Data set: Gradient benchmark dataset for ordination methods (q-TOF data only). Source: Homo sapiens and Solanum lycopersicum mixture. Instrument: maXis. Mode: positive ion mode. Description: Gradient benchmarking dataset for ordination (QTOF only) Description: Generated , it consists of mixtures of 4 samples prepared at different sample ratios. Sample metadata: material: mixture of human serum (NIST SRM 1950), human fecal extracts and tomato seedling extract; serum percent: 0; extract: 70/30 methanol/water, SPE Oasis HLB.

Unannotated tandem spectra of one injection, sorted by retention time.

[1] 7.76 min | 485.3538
mz = [104.108, 165.091, 181.055, 183.118, 187.075, 201.123, 215.107, 250.072, 316.301, 317.196, 317.304, 321.274, 322.282, 323.276, 342.310, 482.327, 483.347, 485.358]
intensity = [1, 2, 1, 1, 1, 1, 1, 2, 3, 3, 2, 29, 8, 1, 1, 2, 2, 100]

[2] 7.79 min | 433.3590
mz = [123.081, 137.057, 151.074, 152.078, 161.056, 177.089, 191.104, 205.122]
intensity = [4, 11, 100, 15, 3, 8, 13, 8]

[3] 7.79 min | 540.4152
mz = [102.090, 123.115, 155.012, 157.100, 159.101, 184.076, 223.063, 283.167, 283.262, 284.267, 300.289, 311.309, 340.320, 341.324, 366.332]
intensity = [7, 12, 2, 3, 2, 5, 3, 3, 39, 10, 2, 2, 100, 20, 6]

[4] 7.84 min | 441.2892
mz = [98.974, 107.082, 109.104, 121.103, 133.102, 135.118, 145.101, 147.114, 149.092, 151.078, 165.064, 165.089, 175.107, 176.981, 189.161, 241.191, 315.188, 335.193]
intensity = [19, 14, 24, 21, 18, 16, 24, 13, 22, 16, 17, 100, 16, 14, 18, 14, 17, 17]

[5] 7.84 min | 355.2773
mz = [81.070, 91.052, 93.068, 95.084, 105.069, 107.085, 109.099, 119.084, 121.100, 123.114, 133.100, 135.115, 147.114, 149.132, 161.130, 175.147, 177.160, 259.243]
intensity = [21, 35, 55, 100, 55, 87, 41, 29, 79, 13, 37, 44, 45, 19, 18, 24, 14, 17]

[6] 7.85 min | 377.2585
mz = [81.064, 98.973, 105.068, 110.956, 122.973, 173.131, 177.006, 243.032, 295.199, 360.329, 361.336]
intensity = [65, 90, 43, 43, 35, 39, 46, 34, 52, 100, 35]

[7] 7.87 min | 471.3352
mz = [95.083, 109.103, 132.042, 134.060, 135.113, 137.133, 151.074, 152.074, 173.055, 178.046, 196.060, 213.087, 243.049, 321.275, 322.277, 323.283, 356.331, 469.320]
intensity = [6, 9, 7, 8, 9, 6, 18, 8, 13, 13, 27, 13, 8, 100, 22, 8, 13, 18]

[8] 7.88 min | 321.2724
mz = [81.069, 91.053, 93.068, 95.084, 105.068, 107.084, 109.100, 113.059, 117.067, 119.084, 121.100, 131.084, 133.099, 135.115, 145.101, 147.117, 161.131, 321.277]
intensity = [21, 52, 48, 100, 51, 32, 38, 25, 21, 38, 41, 22, 19, 27, 24, 28, 11, 36]

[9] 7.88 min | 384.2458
mz = [103.054, 107.048, 117.068, 131.047, 132.053, 133.063, 135.043, 136.045, 145.065, 149.060, 155.085, 157.064, 159.041, 161.059, 173.059, 175.074, 187.073, 322.313]
intensity = [5, 3, 3, 15, 2, 3, 100, 7, 6, 4, 2, 2, 2, 11, 3, 4, 6, 3]

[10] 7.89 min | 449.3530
mz = [150.068, 151.074, 152.081, 164.082, 165.086, 175.074, 189.090, 190.092, 191.106, 192.109, 203.105, 217.120, 430.347, 431.344]
intensity = [2, 13, 9, 28, 4, 3, 13, 3, 100, 13, 4, 2, 4, 2]

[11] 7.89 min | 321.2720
mz = [79.053, 81.069, 91.052, 93.068, 95.084, 105.069, 107.084, 109.099, 113.058, 117.069, 119.084, 121.099, 123.115, 131.084, 133.100, 135.116, 145.100, 147.116]
intensity = [17, 24, 46, 40, 100, 49, 47, 51, 26, 17, 42, 30, 15, 29, 27, 18, 21, 15]

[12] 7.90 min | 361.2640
mz = [95.087, 98.973, 109.100, 116.985, 134.994, 135.112, 145.100, 161.122, 168.114, 177.123, 198.126, 201.165, 204.171, 219.832, 241.105, 359.327]
intensity = [10, 100, 9, 13, 15, 11, 10, 12, 11, 12, 10, 9, 9, 9, 9, 23]

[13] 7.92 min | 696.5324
mz = [189.121, 198.127, 358.263, 358.764, 359.266, 359.766, 360.260, 361.270, 362.274, 377.235]
intensity = [21, 32, 100, 47, 13, 2, 2, 99, 8, 9]

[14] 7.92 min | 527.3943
mz = [98.974, 109.097, 116.985, 134.997, 165.092, 189.121, 198.126, 207.134, 210.135, 232.060, 321.279, 335.223, 358.263, 358.763, 359.229, 359.267, 377.236, 378.238]
intensity = [19, 3, 6, 5, 4, 100, 84, 5, 4, 4, 4, 9, 45, 22, 3, 7, 34, 11]

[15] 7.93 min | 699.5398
mz = [189.121, 198.127, 358.262, 358.764, 359.265, 361.270, 362.274, 363.277, 377.237]
intensity = [7, 11, 27, 14, 5, 100, 22, 3, 3]

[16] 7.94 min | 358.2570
mz = [83.086, 93.068, 96.085, 98.974, 105.069, 106.072, 107.083, 109.098, 116.985, 134.994, 135.116, 153.007, 168.117, 175.146, 189.122, 198.128, 321.282, 335.226]
intensity = [6, 9, 9, 100, 9, 7, 7, 20, 20, 16, 8, 7, 7, 8, 25, 10, 8, 11]

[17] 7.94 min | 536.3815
mz = [95.084, 98.976, 145.083, 167.033, 184.073, 187.026, 189.121, 191.018, 198.126, 199.128, 241.034, 263.239, 297.095, 321.277, 358.263, 377.237, 393.207, 395.209]
intensity = [26, 37, 54, 18, 20, 24, 100, 20, 81, 22, 23, 17, 22, 31, 32, 76, 30, 57]

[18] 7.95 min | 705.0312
mz = [189.120, 198.126, 241.036, 263.237, 321.278, 322.281, 358.264, 358.766, 361.272, 362.274, 363.278, 366.259, 367.280, 368.287, 377.234, 393.205, 395.208, 396.211]
intensity = [42, 52, 11, 15, 33, 10, 100, 42, 39, 30, 27, 11, 71, 18, 35, 29, 42, 14]

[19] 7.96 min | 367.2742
mz = [81.061, 93.067, 95.083, 98.974, 109.098, 116.985, 121.098, 131.000, 133.105, 134.995, 149.009, 161.013, 167.022, 171.012, 183.031, 187.026, 257.050, 337.212]
intensity = [34, 32, 65, 100, 50, 56, 43, 67, 35, 40, 54, 33, 74, 33, 45, 57, 32, 47]

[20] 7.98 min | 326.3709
mz = [134.997, 154.080, 184.204, 186.221, 187.224, 193.049, 193.085, 215.889]
intensity = [5, 3, 7, 100, 6, 4, 4, 3]

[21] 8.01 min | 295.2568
mz = [81.065, 95.048, 96.051, 105.069, 107.082, 109.100, 113.058, 115.963, 119.080, 128.077, 133.977, 175.143, 179.019, 213.102, 217.063, 282.164]
intensity = [3, 58, 10, 4, 4, 4, 100, 4, 3, 3, 3, 2, 3, 2, 2, 3]

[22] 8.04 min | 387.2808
mz = [107.086, 131.081, 135.080, 145.099, 151.074, 160.089, 161.101, 175.071, 175.110, 176.087, 176.114, 177.089, 178.096, 189.122, 191.106, 192.109, 205.125, 329.203]
intensity = [4, 4, 10, 4, 27, 5, 4, 4, 7, 7, 4, 23, 4, 9, 100, 16, 14, 4]

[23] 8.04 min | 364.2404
mz = [97.100, 98.976, 105.066, 108.044, 119.086, 133.098, 136.038, 137.034, 138.051, 145.100, 149.130, 154.049, 161.131, 245.226, 248.130, 320.261, 346.240, 347.245]
intensity = [7, 4, 9, 14, 5, 8, 100, 4, 6, 7, 6, 10, 7, 5, 6, 6, 12, 5]

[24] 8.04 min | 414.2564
mz = [119.085, 136.038, 137.060, 147.118, 149.097, 149.129, 151.075, 152.038, 161.130, 163.112, 165.090, 177.087, 189.092, 191.105, 203.111, 205.120, 394.274, 395.277]
intensity = [8, 12, 18, 8, 9, 8, 25, 7, 10, 9, 100, 20, 10, 8, 17, 17, 13, 9]

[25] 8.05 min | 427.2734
mz = [98.974, 105.070, 109.099, 110.106, 135.080, 149.095, 151.075, 165.089, 177.090, 185.106, 189.162, 205.121, 277.219, 308.305, 311.194, 326.316, 329.196, 330.198]
intensity = [12, 9, 10, 7, 8, 100, 41, 51, 13, 8, 8, 7, 8, 6, 12, 7, 17, 11]

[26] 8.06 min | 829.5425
mz = [151.078, 155.071, 184.073, 277.215, 387.289, 426.273, 427.280, 428.280, 459.233, 462.222, 463.214, 574.321, 827.540]
intensity = [2, 2, 2, 5, 2, 100, 91, 13, 3, 3, 3, 3, 4]

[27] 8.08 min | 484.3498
mz = [95.083, 98.977, 133.100, 151.076, 175.147, 187.084, 201.032, 215.178, 293.184, 311.189, 321.212, 321.278, 322.279, 329.203, 337.277, 481.368, 482.361, 484.349]
intensity = [7, 5, 6, 5, 5, 5, 5, 6, 7, 10, 5, 100, 24, 6, 5, 9, 9, 81]

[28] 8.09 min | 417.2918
mz = [109.100, 121.100, 125.057, 135.119, 137.056, 137.097, 137.131, 145.100, 164.083, 165.089, 166.094, 175.075, 177.093, 181.121, 191.176, 209.072, 337.202, 417.295]
intensity = [8, 7, 5, 6, 6, 6, 5, 8, 18, 100, 11, 7, 5, 5, 5, 5, 6, 6]

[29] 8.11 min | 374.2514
mz = [95.082, 105.067, 107.081, 109.102, 119.081, 131.001, 135.118, 149.011, 167.022, 223.048, 245.221, 263.235, 319.194, 320.198, 337.204, 338.207, 355.211, 360.220]
intensity = [4, 5, 3, 4, 6, 20, 5, 28, 11, 6, 5, 5, 36, 11, 100, 17, 6, 4]

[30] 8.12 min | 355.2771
mz = [81.069, 91.053, 93.068, 95.084, 105.069, 107.085, 109.099, 119.085, 121.099, 123.114, 133.100, 135.116, 147.116, 149.133, 161.132, 175.148, 245.226, 263.234]
intensity = [29, 26, 29, 100, 32, 55, 65, 21, 32, 36, 51, 21, 38, 24, 45, 43, 52, 57]
